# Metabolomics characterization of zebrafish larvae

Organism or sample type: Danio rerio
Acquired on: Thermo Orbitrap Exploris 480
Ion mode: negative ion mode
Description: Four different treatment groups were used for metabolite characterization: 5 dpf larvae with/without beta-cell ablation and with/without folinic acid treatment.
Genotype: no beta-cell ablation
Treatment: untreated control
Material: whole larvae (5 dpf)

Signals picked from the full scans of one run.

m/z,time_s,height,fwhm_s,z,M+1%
302.452,447,3.4e5,5,2,34
318.143,447,3.1e5,4,-,-
276.937,447,2.7e5,5,-,-
300.455,447,2.6e5,5,-,-
270.985,447,2.3e5,5,-,-
327.940,447,1.5e5,4,-,-
329.938,447,1.4e5,5,-,-
688.146,447,1.3e5,4,-,-
144.049,447,1.1e5,5,-,-
224.966,447,1.1e5,3,-,-
392.904,447,9.7e4,7,-,-
196.895,448,6.1e5,7,-,-
227.104,448,6.1e5,6,-,-
198.983,448,5.5e5,7,-,-
520.005,448,4.8e5,5,-,-
238.981,448,3.9e5,5,-,-
320.453,448,3.9e5,4,-,-
319.973,448,3.7e5,5,-,-
260.089,448,3.4e5,5,-,-
236.903,448,3.1e5,6,-,-
264.039,448,2.9e5,5,-,-
254.959,448,2.8e5,6,-,-
338.989,448,2.7e5,7,-,-
205.989,448,2.6e5,5,-,-
565.961,448,2.5e5,5,-,-
175.946,448,2.3e5,6,-,-
191.067,448,2.1e5,3,-,-
178.960,448,1.8e5,5,-,-
514.080,448,1.7e5,4,-,-
178.973,448,1.6e5,15,-,-
262.032,448,1.6e5,5,-,-
294.485,448,1.5e5,6,-,-
337.054,448,1.2e5,5,-,-
278.950,448,1.2e5,3,-,-
411.109,448,1.1e5,3,-,-
358.065,448,1.0e5,4,-,-
229.083,448,1.0e5,3,-,-
527.971,448,9.9e4,5,-,-
641.915,448,9.8e4,3,-,-
457.036,448,9.5e4,5,-,-
176.950,448,9.1e4,6,-,-
221.966,448,7.5e4,3,-,-
292.488,449,5.0e5,4,-,-
301.475,449,4.2e5,7,-,-
219.023,449,3.7e5,5,-,-
185.028,449,3.4e5,16,-,-
202.120,449,3.1e5,7,-,-
165.040,449,2.9e5,15,-,-
393.490,449,2.5e5,2,-,-
240.107,449,2.3e5,3,-,-
135.030,449,2.2e5,15,-,-
147.030,449,1.8e5,19,-,-
115.004,449,1.2e5,21,-,-
207.015,449,1.2e5,4,-,-
99.009,449,1.1e5,15,-,-
219.062,449,1.1e5,3,-,-
280.450,449,9.9e4,7,-,-
80.002,449,9.4e4,8,-,-
294.467,449,7.6e4,6,-,-
248.024,449,6.9e4,6,-,-
292.988,449,6.5e4,5,-,-
201.026,449,7.4e5,11,1,13
445.053,449,5.7e5,3,-,-
635.188,449,4.5e5,5,-,-
569.552,449,3.9e5,3,2,48
212.085,449,3.6e5,5,-,-
264.474,449,3.5e5,6,-,-
623.166,449,2.7e5,4,-,-
172.958,449,2.4e5,9,-,-
709.121,449,2.4e5,3,-,-
196.994,449,2.3e5,7,-,-
176.943,449,2.0e5,3,-,-
316.589,449,1.9e5,5,-,-
234.914,449,1.9e5,3,-,-
618.540,449,1.8e5,2,-,-
169.995,449,1.8e5,12,-,-
252.924,449,1.6e5,6,-,-
543.944,449,1.5e5,3,-,-
301.033,449,1.4e5,7,-,-
314.881,449,1.3e5,7,-,-
70.800,449,1.2e5,3,-,-
445.097,449,1.2e5,3,-,-
346.055,449,1.1e5,8,-,-
260.000,449,1.1e5,5,-,-
329.078,449,1.0e5,5,-,-
129.019,449,9.8e4,14,-,-
634.184,449,9.1e4,4,-,-
396.575,449,8.6e4,7,-,-
272.089,449,8.0e4,3,-,-
130.087,449,7.6e4,35,-,-
185.046,449,6.8e4,5,-,-
319.091,450,6.1e5,4,-,-
311.080,450,4.1e5,5,-,-
312.579,450,2.2e5,5,-,-
310.003,450,2.0e5,5,-,-
582.576,450,1.8e5,3,-,-
166.995,450,1.5e5,13,-,-
211.082,450,7.6e4,3,-,-
283.105,450,6.8e4,7,-,-
271.034,451,5.3e5,6,-,-
130.051,451,2.8e5,7,-,-
318.591,451,2.7e5,5,-,-
312.083,451,2.4e5,4,-,-
121.033,451,1.9e5,18,-,-
269.089,451,1.8e5,6,-,-
307.999,451,1.4e5,3,2,64
187.010,451,1.2e5,12,-,-
310.578,451,1.1e5,4,-,-
306.462,451,8.8e4,5,-,-
157.087,451,8.7e4,16,-,-
358.084,451,7.1e4,4,-,-
300.950,451,3.2e5,5,2,19
885.904,451,2.5e5,7,-,-
492.982,451,1.8e5,5,-,-
505.460,451,1.3e5,3,-,-
257.474,451,1.3e5,4,-,-
885.828,451,9.7e4,6,-,-
768.125,451,9.5e4,3,-,-
329.010,451,9.4e4,5,-,-
480.135,451,8.9e4,5,-,-
757.004,451,8.2e4,4,-,-
735.034,451,7.2e4,4,-,-
373.102,451,6.7e4,3,-,-
273.465,452,6.7e5,5,2,24
350.107,452,4.0e5,5,-,-
886.289,452,3.6e5,3,-,-
251.962,452,3.3e5,6,2,26
159.077,452,2.7e5,6,-,-
659.028,452,1.6e5,5,-,-
258.075,452,1.5e5,5,-,-
347.121,452,1.2e5,3,-,-
261.109,452,6.7e4,3,-,-
457.085,452,6.2e4,3,-,-
166.088,453,7.4e5,4,-,-
886.135,453,4.1e5,5,-,-
240.977,453,3.8e5,5,-,-
886.213,453,3.0e5,4,-,-
189.052,453,2.8e5,4,-,-
271.070,453,2.8e5,5,1,30
365.135,453,2.1e5,5,1,27
265.068,453,2.1e5,5,-,-
261.132,453,1.6e5,3,-,-
278.976,453,1.5e5,5,-,-
189.088,453,1.5e5,4,-,-
91.044,453,1.5e5,6,-,-
564.952,453,1.3e5,5,-,-
206.103,453,1.3e5,5,-,-
301.109,453,1.2e5,5,-,-
288.051,453,1.1e5,4,-,-
166.095,453,1.1e5,3,-,-
246.489,453,1.1e5,4,-,-
359.109,453,9.5e4,3,-,-
135.043,453,8.4e4,19,-,-
289.961,453,8.0e4,5,-,-
212.065,453,7.3e4,5,-,-
636.000,453,6.4e4,3,-,-
131.059,453,5.9e4,5,-,-
886.057,453,3.6e5,5,-,-
202.987,453,2.3e5,12,-,-
281.972,453,2.1e5,5,-,-
220.119,453,2.1e5,5,-,-
203.104,453,2.0e5,5,-,-
307.981,453,1.9e5,5,-,-
291.168,453,1.3e5,3,-,-
165.085,453,1.2e5,3,-,-
196.073,453,1.1e5,16,-,-
250.021,453,9.8e4,5,-,-
146.082,453,8.4e4,5,-,-
337.082,453,8.1e4,3,-,-
502.989,453,7.9e4,9,-,-
265.995,453,7.5e4,3,-,-
158.057,453,6.1e4,3,-,-
287.125,454,5.1e5,5,1,16
402.011,454,3.4e5,6,1,11
885.980,454,2.7e5,7,-,-
886.368,454,2.2e5,3,-,-
281.480,454,1.7e5,5,2,20
886.443,454,1.4e5,4,-,-
334.436,454,1.3e5,7,-,-
355.088,454,1.0e5,5,-,-
318.966,454,1.0e5,5,-,-
240.485,454,9.4e4,5,-,-
174.954,454,7.4e4,9,-,-
385.101,454,7.3e4,4,-,-
105.019,454,7.3e4,3,-,-
281.249,454,6.1e4,9,-,-
341.075,455,3.9e5,5,-,-
74.025,455,2.8e5,2,-,-
272.973,455,1.7e5,5,2,28
116.047,455,1.0e5,5,-,-
149.072,455,9.7e4,5,-,-
287.491,455,6.4e4,6,-,-
384.118,455,6.0e4,3,-,-
217.989,456,1.8e5,6,-,-
494.001,456,1.8e5,7,-,-
513.314,456,1.2e5,4,-,-
486.220,456,9.5e4,4,-,-
281.031,456,8.1e4,5,-,-
158.939,456,7.6e4,39,-,-
111.009,457,5.9e5,8,-,-
